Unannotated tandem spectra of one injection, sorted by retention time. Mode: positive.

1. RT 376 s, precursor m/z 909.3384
  243.939/5
  278.209/4
  301.135/4
  352.130/5
  386.942/5
  431.126/4
  460.255/5
  462.235/34
  463.239/12
  464.231/23
  465.239/4
  466.271/13
  467.272/6
  468.202/100
  469.207/20
  470.200/31
  471.208/13
  535.300/5

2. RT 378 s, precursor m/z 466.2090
  161.136/28
  232.088/18
  331.026/20
  338.170/20
  339.194/16
  365.146/18
  370.120/21
  394.838/18
  417.162/18
  434.115/19
  437.258/18
  440.155/20
  463.255/19
  463.301/82
  463.358/33
  463.787/25
  464.235/32
  464.306/100

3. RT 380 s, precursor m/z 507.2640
  116.066/88
  155.096/77
  156.071/72
  166.117/82
  184.131/75
  199.092/83
  227.201/83
  239.131/100
  256.901/72
  259.123/97
  296.185/78
  344.201/75
  367.823/72
  383.183/77
  397.960/75
  421.220/72
  422.221/92
  475.315/88

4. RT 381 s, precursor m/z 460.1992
  111.043/77
  130.086/79
  210.119/100
  243.120/82
  290.084/77
  315.180/73
  337.158/75
  338.170/70
  377.192/89
  381.296/80
  390.226/82
  397.269/75
  409.175/75
  424.137/75
  436.124/93
  441.323/84
  442.370/71
  457.305/79

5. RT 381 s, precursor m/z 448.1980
  98.061/1
  143.085/2
  167.061/1
  202.164/1
  239.121/3
  314.203/2
  350.184/5
  352.181/4
  356.255/2
  374.146/2
  394.230/2
  428.213/3
  429.211/1
  430.206/4
  432.208/2
  446.186/2
  446.243/100
  446.314/2

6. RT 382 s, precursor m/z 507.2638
  119.088/37
  127.038/36
  130.024/39
  171.983/39
  181.993/41
  185.150/42
  303.007/39
  320.183/39
  361.201/50
  381.199/50
  382.190/41
  417.231/43
  426.208/51
  437.225/39
  467.349/58
  505.280/57
  505.317/100
  507.261/53

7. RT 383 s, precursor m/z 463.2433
  159.114/47
  163.106/49
  171.131/48
  216.096/56
  219.102/52
  323.216/48
  324.258/55
  364.187/50
  365.186/53
  376.261/49
  377.198/55
  381.101/48
  381.303/49
  421.125/48
  425.152/49
  448.357/58
  460.255/100
  460.769/64

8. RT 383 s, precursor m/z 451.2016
  134.094/5
  137.089/4
  150.043/4
  177.096/7
  177.157/5
  192.099/5
  209.125/6
  261.057/5
  314.206/7
  350.182/17
  352.185/8
  353.183/7
  391.244/5
  424.263/5
  430.212/7
  448.250/100
  449.255/74
  449.325/5

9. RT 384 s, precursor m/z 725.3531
  166.093/7
  242.918/7
  301.174/7
  350.180/9
  375.248/100
  376.255/13
  451.265/6
  469.338/8
  534.197/7
  541.117/8
  577.357/7
  600.246/7
  605.811/6
  612.354/24
  613.365/7
  704.358/6
  707.498/7
  722.476/10

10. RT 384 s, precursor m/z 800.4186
  141.895/3
  249.911/3
  325.262/2
  350.182/9
  362.928/2
  375.248/100
  376.253/25
  377.258/4
  436.260/3
  446.242/61
  447.242/19
  448.250/44
  449.246/14
  450.252/11
  451.253/3
  539.226/2
  665.821/3
  717.218/3

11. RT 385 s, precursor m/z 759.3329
  133.983/17
  226.949/18
  268.088/36
  282.184/24
  302.135/19
  375.249/26
  376.250/20
  405.324/20
  420.893/18
  446.254/18
  448.258/26
  449.260/19
  450.272/26
  535.285/25
  632.275/24
  632.329/100
  633.332/58
  638.207/17

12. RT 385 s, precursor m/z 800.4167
  205.099/4
  314.205/4
  350.186/5
  351.190/6
  355.086/5
  375.250/100
  376.254/45
  377.254/6
  439.258/4
  446.241/74
  447.246/26
  448.250/37
  449.255/9
  449.306/4
  450.255/10
  451.267/6
  585.754/4
  657.936/4

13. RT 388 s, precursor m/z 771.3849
  129.988/9
  140.088/6
  226.030/6
  226.951/8
  230.125/5
  286.954/7
  301.174/6
  375.247/100
  376.127/6
  376.253/28
  468.210/7
  473.295/5
  501.047/6
  524.857/7
  541.794/6
  592.762/5
  655.840/6
  744.318/6

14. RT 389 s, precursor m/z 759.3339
  268.094/17
  274.139/9
  369.215/6
  375.243/5
  387.222/5
  395.187/5
  450.252/5
  535.271/7
  632.329/100
  632.402/5
  633.333/50
  634.334/8
  635.342/7
  645.359/6
  646.346/13
  710.248/5
  738.453/5
  757.477/6

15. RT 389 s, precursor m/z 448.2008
  153.071/45
  167.958/38
  203.138/38
  281.219/41
  313.029/47
  350.183/100
  355.300/51
  359.178/39
  362.830/34
  394.225/42
  428.050/38
  435.683/48
  445.313/42
  446.240/51
  446.295/54

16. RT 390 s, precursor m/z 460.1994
  158.956/20
  173.092/19
  189.165/20
  190.083/19
  191.102/18
  267.156/20
  326.203/18
  334.223/21
  335.206/18
  349.850/23
  362.183/100
  364.179/29
  394.213/20
  402.085/21
  417.191/22
  441.314/24
  442.345/18
  458.173/18

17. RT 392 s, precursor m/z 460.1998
  182.039/41
  226.940/32
  232.143/38
  315.181/37
  325.072/33
  333.903/31
  339.206/42
  362.183/100
  363.187/41
  364.182/56
  390.890/36
  393.230/32
  397.003/32
  399.298/34
  400.722/47
  402.118/47
  412.688/39
  424.300/32

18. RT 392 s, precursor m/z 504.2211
  133.110/56
  135.091/73
  177.108/73
  189.080/96
  192.941/62
  199.142/57
  211.150/56
  234.160/55
  249.182/55
  278.214/69
  313.176/66
  406.121/58
  424.259/53
  462.150/70
  485.383/57
  488.281/58
  494.778/58
  501.292/100

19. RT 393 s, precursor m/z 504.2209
  173.089/68
  214.086/77
  228.965/71
  232.101/77
  232.176/100
  252.171/71
  256.190/74
  301.172/65
  351.978/70
  366.938/72
  397.047/62
  436.859/65
  438.278/65
  461.227/65
  484.332/72
  501.796/78
  502.201/64
  502.376/87

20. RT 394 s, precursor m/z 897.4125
  172.075/8
  236.869/7
  267.178/7
  362.189/23
  366.184/8
  389.895/7
  431.953/7
  460.257/100
  460.321/8
  461.263/21
  462.254/21
  463.203/8
  463.250/7
  540.257/8
  610.347/10
  611.336/8
  628.194/7
  717.781/7

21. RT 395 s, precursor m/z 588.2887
  86.095/24
  132.101/21
  200.163/30
  201.169/21
  210.149/100
  211.150/38
  228.159/97
  229.167/31
  230.156/22
  232.155/25
  345.234/36
  347.229/28
  376.211/25
  382.190/21
  418.068/24
  461.294/32
  462.313/24
  560.367/36

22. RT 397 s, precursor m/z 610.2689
  173.078/35
  189.091/21
  210.147/24
  214.156/19
  255.141/19
  263.134/77
  332.711/20
  343.094/22
  377.199/100
  378.204/33
  383.195/60
  384.193/40
  393.198/19
  402.209/21
  516.888/19
  582.355/23
  583.351/23
  608.319/31

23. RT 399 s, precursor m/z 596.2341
  161.095/56
  190.050/71
  232.092/59
  242.918/58
  244.139/62
  305.186/72
  311.253/60
  320.162/59
  382.174/95
  387.232/58
  393.216/88
  393.266/77
  413.974/65
  447.924/58
  460.247/100
  471.427/76
  555.566/63
  594.320/62

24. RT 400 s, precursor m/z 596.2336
  128.955/58
  150.095/51
  170.097/49
  189.866/62
  216.136/100
  244.132/79
  291.974/53
  306.184/53
  349.225/52
  369.251/52
  392.938/50
  455.268/50
  464.339/50
  502.844/54
  529.288/56
  535.785/50
  591.146/52
  594.307/60

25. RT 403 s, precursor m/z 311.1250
  105.072/35
  174.905/42
  183.117/40
  185.128/38
  201.089/42
  213.103/30
  227.132/32
  230.965/33
  239.242/39
  240.141/39
  250.862/36
  251.124/31
  251.160/100
  252.162/49
  252.206/35
  254.985/36
  294.140/32
  309.133/87

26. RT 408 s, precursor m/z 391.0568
  105.072/5
  133.089/3
  149.021/5
  167.033/4
  176.093/4
  195.127/4
  201.154/4
  208.070/4
  211.147/3
  214.919/5
  220.936/5
  265.768/3
  305.261/5
  306.075/4
  309.157/4
  366.872/3
  374.337/4
  389.265/100

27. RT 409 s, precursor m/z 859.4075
  226.948/21
  311.257/12
  323.199/13
  386.195/13
  462.287/12
  465.905/13
  562.235/14
  592.322/22
  627.383/12
  627.446/12
  713.901/15
  746.427/100
  747.433/31
  748.443/16
  764.220/14
  778.193/17
  816.826/16
  822.443/22

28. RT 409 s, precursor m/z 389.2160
  149.021/73
  175.092/82
  244.950/82
  273.140/100
  279.923/64
  286.095/80
  297.178/64
  309.198/76
  311.956/80
  323.696/73
  369.400/64
  371.228/67
  387.142/78
  387.220/98
  387.278/76
  387.365/69

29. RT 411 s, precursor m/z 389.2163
  118.085/32
  148.129/38
  149.023/36
  177.114/34
  184.885/27
  201.036/37
  261.224/31
  289.240/34
  309.203/100
  318.221/35
  324.122/46
  328.204/32
  371.249/32
  372.237/32
  373.176/29
  387.197/29
  387.233/29
  387.361/27

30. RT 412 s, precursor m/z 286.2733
  111.116/59
  121.098/34
  129.145/38
  132.997/26
  153.063/33
  173.041/69
  199.164/31
  220.964/28
  229.104/35
  268.293/43
  269.299/25
  284.196/28
  284.329/100

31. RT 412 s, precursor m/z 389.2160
  134.103/15
  145.017/11
  149.026/9
  262.209/13
  294.836/9
  309.201/100
  310.208/22
  311.212/20
  322.272/11
  325.061/10
  335.689/17
  355.071/9
  371.241/10
  373.261/9
  387.216/9
  387.286/11

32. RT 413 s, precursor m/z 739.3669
  234.108/16
  388.854/7
  389.270/11
  397.247/13
  455.309/8
  469.928/7
  497.476/7
  529.325/14
  612.357/10
  613.373/10
  615.353/7
  626.375/100
  627.373/13
  628.384/9
  641.417/8
  678.238/7
  720.473/7
  737.499/10

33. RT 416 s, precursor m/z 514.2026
  133.089/9
  226.949/16
  229.086/10
  258.966/7
  309.200/8
  362.769/8
  382.172/100
  383.180/29
  384.171/49
  385.176/8
  405.164/7
  430.342/7
  436.689/8
  437.130/8
  473.980/7
  512.334/9
  512.383/7
  512.424/8

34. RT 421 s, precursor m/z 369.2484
  175.092/35
  179.138/36
  215.024/39
  219.040/36
  229.098/38
  233.046/53
  251.038/39
  268.259/40
  285.146/39
  301.215/36
  304.966/35
  309.203/54
  321.163/47
  328.078/36
  331.120/42
  337.672/41
  367.200/39
  367.276/100

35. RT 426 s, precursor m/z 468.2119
  161.035/18
  194.075/25
  195.059/17
  195.086/14
  252.128/19
  260.933/17
  283.172/18
  283.892/14
  298.194/27
  307.192/15
  311.162/16
  313.279/20
  348.972/15
  376.286/18
  383.148/14
  465.253/16
  465.778/15
  466.531/100

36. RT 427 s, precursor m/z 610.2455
  100.109/39
  184.069/40
  217.107/42
  230.158/39
  232.091/62
  280.125/100
  290.148/44
  354.142/70
  356.139/37
  367.221/43
  379.221/39
  407.225/37
  407.286/38
  408.230/55
  444.260/51
  453.852/39
  535.233/39
  593.578/37

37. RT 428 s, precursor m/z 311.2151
  123.113/17
  142.933/20
  152.032/17
  157.967/15
  159.081/15
  177.107/15
  201.084/15
  201.189/25
  217.888/19
  221.148/17
  224.102/18
  235.209/17
  266.090/20
  295.155/17
  309.097/18
  309.131/31
  309.160/20
  309.205/100

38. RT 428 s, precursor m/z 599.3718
  128.951/10
  158.964/9
  308.162/11
  309.205/10
  311.208/10
  311.252/100
  312.255/27
  313.254/11
  358.948/10
  383.172/9
  415.267/10
  421.837/8
  426.176/8
  446.876/9
  456.360/8
  471.104/10
  520.137/8
  596.386/12

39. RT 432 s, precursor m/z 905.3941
  172.133/12
  321.177/13
  349.181/13
  451.236/13
  482.294/16
  483.262/18
  500.302/17
  501.305/12
  566.306/34
  567.313/16
  568.308/10
  610.371/12
  694.388/100
  695.392/41
  696.396/15
  863.830/9
  887.504/10
  903.565/15

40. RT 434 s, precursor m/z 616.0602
  200.958/15
  221.138/17
  250.141/15
  314.213/19
  355.161/17
  356.138/17
  369.890/16
  417.000/19
  498.246/18
  535.222/14
  536.202/20
  537.346/15
  547.301/14
  553.378/15
  562.897/16
  580.657/16
  614.139/100
  614.339/34

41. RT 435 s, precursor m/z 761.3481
  226.950/53
  268.108/39
  276.157/56
  378.887/34
  391.201/47
  402.202/35
  405.188/39
  425.908/40
  512.816/35
  610.916/39
  626.440/42
  634.347/100
  635.340/49
  641.338/41
  688.230/35
  690.963/36
  696.844/35
  758.427/44

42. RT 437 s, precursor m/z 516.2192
  83.871/19
  112.917/16
  163.074/14
  207.133/19
  226.949/17
  244.941/15
  254.115/16
  276.991/17
  298.851/15
  328.193/20
  330.931/21
  342.184/15
  382.175/100
  384.168/29
  388.843/17
  438.716/18
  440.844/15
  470.309/18

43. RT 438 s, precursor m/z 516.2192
  382.173/100
  383.176/29
  384.171/34
  385.168/7

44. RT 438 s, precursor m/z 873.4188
  168.138/18
  239.236/19
  300.080/18
  309.977/21
  330.932/19
  517.295/25
  556.316/19
  624.395/17
  641.400/18
  733.448/19
  760.445/100
  760.989/19
  761.448/90
  762.461/41
  763.449/26
  781.889/19
  816.292/18
  870.956/18

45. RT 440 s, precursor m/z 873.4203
  147.075/10
  166.117/11
  218.914/12
  296.000/11
  458.271/11
  574.341/11
  626.869/12
  641.380/14
  643.427/12
  696.850/11
  714.774/13
  720.152/13
  733.848/11
  757.832/11
  760.444/100
  761.449/56
  762.446/27
  791.221/13

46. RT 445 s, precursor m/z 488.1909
  103.051/49
  105.069/60
  115.058/68
  161.057/53
  192.110/52
  195.175/57
  211.121/55
  256.210/49
  270.814/55
  275.804/51
  288.925/100
  401.169/53
  442.320/51
  449.289/56
  473.412/56
  485.287/60
  485.357/94
  485.809/61

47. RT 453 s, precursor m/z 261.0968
  121.102/42
  123.038/25
  155.975/42
  189.864/34
  197.965/31
  201.121/28
  216.999/24
  219.014/25
  220.114/34
  236.933/25
  258.284/27
  259.075/20
  259.111/29
  259.151/31
  259.283/100

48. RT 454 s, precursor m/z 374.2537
  120.093/79
  164.112/77
  230.887/85
  241.179/83
  258.892/89
  284.274/98
  293.114/100
  293.172/81
  295.175/83
  301.150/91
  313.198/85
  319.294/79
  332.969/89
  340.186/85
  353.151/85
  371.311/98
  372.274/81
  372.721/91

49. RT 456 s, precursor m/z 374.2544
  105.036/77
  120.102/87
  147.005/79
  185.031/100
  193.154/77
  231.083/71
  261.105/70
  269.257/71
  271.875/84
  293.202/82
  308.839/73
  328.980/82
  330.971/80
  333.274/77
  340.185/89
  342.670/91
  352.814/75
  372.227/95

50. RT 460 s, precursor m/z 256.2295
  149.063/66
  165.161/89
  173.084/67
  177.104/70
  189.161/72
  191.994/80
  193.104/77
  195.140/80
  196.138/67
  215.927/67
  219.924/84
  220.214/67
  223.164/90
  231.931/75
  233.114/95
  239.143/64
  248.153/100
  254.242/66

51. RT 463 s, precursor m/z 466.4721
  132.988/46
  141.131/49
  177.086/40
  184.885/39
  265.970/40
  267.140/39
  291.183/41
  349.214/38
  364.230/44
  374.200/44
  383.160/39
  397.729/41
  405.224/41
  411.129/42
  429.089/44
  463.180/41
  463.295/100
  463.781/42

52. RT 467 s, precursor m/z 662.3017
  132.095/93
  182.077/100
  246.186/59
  268.961/63
  339.291/58
  346.231/61
  366.900/63
  381.275/78
  399.298/95
  441.291/100
  442.307/84
  456.833/66
  460.318/93
  563.790/63
  569.844/85
  574.751/58
  600.386/96
  618.384/100

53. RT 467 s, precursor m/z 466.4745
  226.946/76
  269.849/78
  283.175/72
  301.119/81
  327.960/100
  329.172/76
  396.140/70
  424.276/69
  424.838/65
  427.220/70
  436.178/83
  441.923/70
  451.321/67
  463.296/63
  463.795/85
  464.313/93

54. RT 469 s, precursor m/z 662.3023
  182.078/38
  226.943/22
  227.951/19
  381.270/25
  382.279/23
  387.242/40
  399.277/21
  441.294/100
  442.298/56
  459.307/59
  460.308/20
  503.300/44
  504.298/20
  540.358/20
  558.394/21
  600.379/19
  601.386/20
  619.410/30

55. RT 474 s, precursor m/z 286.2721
  119.088/84
  160.016/66
  189.168/55
  190.105/50
  201.881/53
  205.088/76
  213.141/51
  213.824/55
  217.081/50
  219.898/67
  235.203/51
  237.927/58
  242.110/53
  251.149/51
  267.123/54
  284.116/61
  284.290/100
  284.332/53

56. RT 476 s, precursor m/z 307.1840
  97.986/26
  107.968/27
  164.028/21
  177.131/20
  211.144/22
  226.048/27
  251.262/20
  265.889/22
  305.157/100
  305.242/20
  305.302/25
  307.186/28

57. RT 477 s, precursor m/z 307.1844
  114.915/5
  149.024/6
  167.031/6
  201.076/6
  236.985/6
  239.057/7
  247.126/5
  268.048/5
  277.730/6
  280.866/5
  287.193/6
  291.213/6
  305.157/100
  305.260/7

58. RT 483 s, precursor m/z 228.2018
  100.955/55
  123.113/57
  128.949/57
  133.098/59
  145.926/97
  158.963/65
  161.955/65
  165.978/62
  172.174/58
  176.091/73
  180.063/61
  182.082/62
  185.131/59
  186.955/93
  187.960/55
  209.923/55
  210.191/66
  210.216/100

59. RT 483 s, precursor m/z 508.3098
  204.129/41
  223.117/37
  243.933/36
  276.193/100
  279.171/49
  282.021/36
  287.156/41
  288.920/35
  302.214/37
  353.910/36
  356.902/43
  376.953/40
  447.112/40
  464.987/39
  478.935/46
  481.254/40
  506.328/50
  506.438/36

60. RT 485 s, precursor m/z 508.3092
  205.142/46
  218.152/46
  276.192/88
  288.919/45
  302.176/45
  302.207/48
  347.231/45
  373.900/47
  382.828/48
  422.278/45
  439.158/45
  453.538/59
  481.246/56
  505.239/51
  505.332/100
  506.277/49
  506.391/51
  506.433/46

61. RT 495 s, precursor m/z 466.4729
  128.951/42
  174.101/40
  206.887/38
  227.168/45
  243.937/39
  265.961/62
  283.091/53
  320.846/37
  325.830/41
  374.135/61
  413.930/39
  417.297/41
  443.740/39
  463.276/80
  463.302/57
  463.757/50
  464.232/49
  464.277/100

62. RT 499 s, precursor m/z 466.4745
  135.001/4
  188.106/6
  194.939/5
  233.154/4
  264.917/4
  290.134/4
  305.144/4
  332.942/4
  337.121/4
  379.248/4
  379.980/4
  420.114/4
  442.182/4
  446.721/4
  463.286/12
  463.767/4
  464.277/100
  464.807/5

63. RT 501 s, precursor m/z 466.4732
  128.953/14
  179.138/12
  213.187/11
  214.255/12
  243.117/11
  271.086/13
  271.154/12
  315.278/11
  331.913/10
  333.216/10
  360.193/12
  397.227/11
  461.043/14
  462.518/10
  463.271/17
  463.302/24
  463.791/10
  464.275/100

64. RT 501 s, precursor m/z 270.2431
  93.067/90
  133.078/94
  158.961/87
  178.944/75
  191.923/67
  230.222/69
  251.193/100
  268.152/92
  270.241/75

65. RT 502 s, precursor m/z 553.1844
  129.986/23
  176.070/22
  254.144/29
  255.965/22
  281.163/33
  282.248/25
  347.870/28
  369.198/23
  391.232/29
  419.174/30
  474.361/33
  485.283/23
  485.796/35
  538.474/26
  539.541/22
  542.878/24
  550.632/23
  551.351/100

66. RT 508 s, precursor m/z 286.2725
  137.132/32
  138.140/36
  145.979/38
  158.968/35
  160.129/32
  181.149/33
  207.096/35
  220.930/81
  222.131/39
  242.853/33
  245.262/32
  253.184/35
  261.900/32
  272.158/31
  273.216/61
  284.180/55
  284.203/38
  284.323/100

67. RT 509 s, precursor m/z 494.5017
  140.067/70
  169.099/78
  242.280/70
  270.313/92
  272.946/83
  285.258/97
  288.923/81
  313.229/71
  356.915/95
  408.451/76
  414.148/78
  424.904/100
  444.176/76
  450.982/70
  459.467/73
  468.787/70
  478.526/87
  491.401/68

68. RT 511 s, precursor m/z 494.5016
  158.959/74
  172.838/70
  246.857/82
  270.313/100
  273.147/70
  289.972/81
  291.203/67
  293.217/91
  300.715/88
  349.270/81
  368.828/68
  381.304/70
  394.218/81
  402.027/70
  427.154/70
  463.281/86
  490.980/67
  491.395/67

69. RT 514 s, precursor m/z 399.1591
  121.066/72
  121.103/69
  127.112/84
  128.953/84
  156.139/95
  218.170/74
  219.058/74
  309.872/69
  319.167/70
  324.109/82
  332.273/98
  341.876/70
  348.671/87
  361.077/84
  361.338/67
  379.322/80
  396.207/100
  397.315/74

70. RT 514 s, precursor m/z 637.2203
  147.119/8
  158.967/11
  226.951/18
  295.217/10
  304.905/10
  336.125/8
  354.143/100
  355.144/17
  356.149/9
  362.925/9
  362.970/9
  363.930/13
  430.909/11
  483.838/9
  503.246/8
  554.920/8
  598.231/8
  635.449/8

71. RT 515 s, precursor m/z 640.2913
  160.077/6
  222.740/5
  238.283/5
  270.986/5
  288.923/5
  312.301/5
  332.171/5
  354.142/100
  355.144/12
  355.188/5
  356.145/22
  357.148/7
  362.935/6
  382.169/5
  471.229/5
  502.920/5
  533.996/5
  538.802/5

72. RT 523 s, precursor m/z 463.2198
  157.857/65
  175.148/55
  220.944/55
  226.950/65
  270.975/68
  299.131/58
  309.106/66
  349.222/68
  362.929/66
  364.306/58
  374.220/100
  415.360/95
  443.351/51
  460.904/74
  461.331/55

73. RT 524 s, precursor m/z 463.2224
  165.064/43
  208.166/53
  242.283/100
  326.067/44
  335.279/46
  363.285/48
  395.210/43
  401.309/51
  410.170/44
  417.874/47
  425.348/46
  443.196/40
  444.361/46
  447.281/40
  461.259/52
  461.350/43

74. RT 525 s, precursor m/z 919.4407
  224.972/36
  226.947/41
  301.188/41
  311.973/40
  430.908/42
  477.259/33
  504.255/35
  532.245/34
  591.260/100
  592.259/62
  605.004/34
  609.245/36
  659.274/36
  677.292/66
  678.297/45
  790.017/45
  822.364/41
  875.301/35

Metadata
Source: Cyanobacteria
Instrument: maXis
Preparation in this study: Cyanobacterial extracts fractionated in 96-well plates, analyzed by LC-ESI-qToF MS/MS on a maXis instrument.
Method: LC-ESI-qToF MS/MS, maXis
Dataset: Cyanobacteria
